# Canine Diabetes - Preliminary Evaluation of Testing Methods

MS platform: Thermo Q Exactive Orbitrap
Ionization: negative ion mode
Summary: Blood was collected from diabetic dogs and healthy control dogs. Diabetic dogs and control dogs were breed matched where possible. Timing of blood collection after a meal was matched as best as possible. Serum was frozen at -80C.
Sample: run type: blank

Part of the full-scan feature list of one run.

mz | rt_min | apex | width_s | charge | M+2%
166.040 | 13.90 | 3.6e4 | 3 | - | -
297.243 | 13.90 | 3.1e4 | 2 | - | -
167.037 | 13.90 | 2.9e4 | 3 | - | -
118.923 | 13.90 | 7.7e4 | 6 | - | -
243.196 | 13.91 | 2.7e4 | 3 | - | -
93.028 | 13.91 | 2.0e4 | 3 | - | -
183.934 | 13.91 | 4.0e4 | 1 | - | -
143.046 | 13.91 | 2.5e4 | 1 | - | -
539.129 | 13.91 | 2.2e4 | 4 | - | -
141.031 | 13.92 | 3.5e4 | 2 | - | -
72.992 | 13.92 | 2.5e4 | 2 | - | -
290.854 | 13.93 | 4.1e4 | 74 | - | -
90.933 | 13.93 | 8.7e4 | 79 | - | -
119.924 | 13.93 | 3.9e4 | 66 | - | -
233.155 | 13.93 | 2.6e4 | 2 | - | -
145.942 | 13.94 | 1.0e5 | 181 | - | -
817.534 | 13.94 | 2.6e4 | 3 | - | -
271.228 | 13.96 | 3.1e4 | 3 | - | -
161.083 | 13.97 | 2.7e4 | 12 | - | -
257.131 | 13.97 | 3.2e4 | 2 | - | -
135.903 | 13.97 | 3.1e4 | 3 | - | -
267.160 | 13.98 | 2.5e4 | 2 | - | -
146.072 | 13.98 | 2.7e4 | 4 | - | -
195.906 | 13.98 | 2.6e4 | 14 | - | -
212.911 | 13.99 | 7.8e4 | 85 | - | -
72.992 | 14.01 | 5.3e4 | 1 | - | -
291.160 | 14.01 | 5.3e4 | 3 | - | -
102.019 | 14.01 | 4.0e4 | 2 | - | -
183.934 | 14.01 | 3.9e4 | 2 | - | -
229.916 | 14.01 | 3.7e4 | 1 | - | -
126.020 | 14.01 | 2.2e4 | 2 | - | -
121.004 | 14.01 | 2.6e4 | 3 | - | -
820.562 | 14.01 | 2.2e4 | 4 | - | -
539.129 | 14.01 | 2.4e4 | 7 | - | -
257.858 | 14.02 | 5.3e4 | 101 | - | -
138.860 | 14.02 | 2.3e4 | 2 | - | -
197.963 | 14.02 | 2.2e4 | 2 | - | -
150.934 | 14.06 | 3.1e4 | 19 | - | -
191.931 | 14.07 | 2.0e4 | 3 | - | -
240.911 | 14.07 | 2.8e4 | 3 | - | -
83.930 | 14.07 | 2.5e4 | 8 | - | -
792.531 | 14.07 | 2.1e4 | 5 | - | -
147.947 | 14.07 | 2.1e4 | 2 | - | -
100.004 | 14.08 | 1.3e5 | 1 | - | -
84.009 | 14.08 | 1.3e5 | 1 | - | -
98.024 | 14.08 | 1.2e5 | 2 | - | -
95.025 | 14.08 | 1.1e5 | 5 | - | -
72.992 | 14.08 | 6.6e4 | 1 | - | -
99.020 | 14.08 | 6.0e4 | 4 | - | -
183.934 | 14.08 | 5.7e4 | 1 | - | -
96.009 | 14.08 | 5.7e4 | 1 | - | -
141.031 | 14.08 | 4.9e4 | 5 | - | -
84.990 | 14.08 | 4.2e4 | 1 | - | -
86.024 | 14.08 | 3.7e4 | 1 | - | -
178.062 | 14.08 | 3.5e4 | 3 | - | -
168.041 | 14.08 | 3.1e4 | 3 | - | -
115.015 | 14.08 | 2.8e4 | 3 | - | -
84.020 | 14.08 | 2.8e4 | 2 | - | -
144.031 | 14.08 | 2.5e4 | 2 | - | -
87.020 | 14.08 | 2.5e4 | 2 | - | -
117.029 | 14.08 | 2.5e4 | 4 | - | -
153.031 | 14.08 | 2.4e4 | 2 | - | -
152.916 | 14.08 | 2.3e4 | 3 | - | -
166.062 | 14.08 | 4.1e4 | 10 | - | -
98.906 | 14.08 | 2.1e4 | 1 | - | -
187.062 | 14.08 | 5.2e4 | 4 | - | -
146.036 | 14.08 | 4.2e4 | 1 | - | -
161.083 | 14.08 | 4.0e4 | 2 | - | -
155.036 | 14.08 | 4.0e4 | 2 | - | -
174.078 | 14.08 | 4.0e4 | 2 | - | -
112.052 | 14.08 | 4.0e4 | 2 | - | -
147.031 | 14.08 | 3.5e4 | 2 | - | -
159.031 | 14.08 | 3.4e4 | 1 | - | -
132.020 | 14.08 | 3.3e4 | 1 | - | -
141.021 | 14.08 | 3.2e4 | 2 | - | -
146.047 | 14.08 | 3.2e4 | 1 | - | -
94.041 | 14.08 | 3.0e4 | 2 | - | -
170.047 | 14.08 | 2.9e4 | 2 | - | -
191.094 | 14.08 | 2.6e4 | 1 | - | -
108.057 | 14.08 | 2.6e4 | 2 | - | -
185.083 | 14.08 | 2.5e4 | 1 | - | -
196.063 | 14.08 | 2.5e4 | 3 | - | -
210.078 | 14.08 | 2.4e4 | 2 | - | -
156.031 | 14.08 | 2.3e4 | 2 | - | -
119.049 | 14.08 | 2.2e4 | 2 | - | -
162.078 | 14.08 | 2.1e4 | 2 | - | -
237.089 | 14.08 | 2.1e4 | 3 | - | -
182.047 | 14.08 | 2.1e4 | 2 | - | -
112.999 | 14.09 | 9.4e4 | 5 | - | -
182.057 | 14.09 | 2.8e4 | 2 | - | -
193.073 | 14.09 | 2.7e4 | 3 | - | -
93.028 | 14.09 | 2.2e4 | 5 | - | -
81.045 | 14.09 | 2.0e4 | 2 | - | -
102.933 | 14.09 | 1.3e5 | 108 | - | -
842.547 | 14.09 | 2.6e4 | 3 | 1 | -
818.534 | 14.10 | 3.3e4 | 4 | - | -
117.061 | 14.11 | 3.8e4 | 4 | - | -
116.795 | 14.11 | 2.7e4 | 4 | - | -
247.170 | 14.11 | 3.1e4 | 2 | - | -
553.131 | 14.11 | 2.3e4 | 2 | - | -
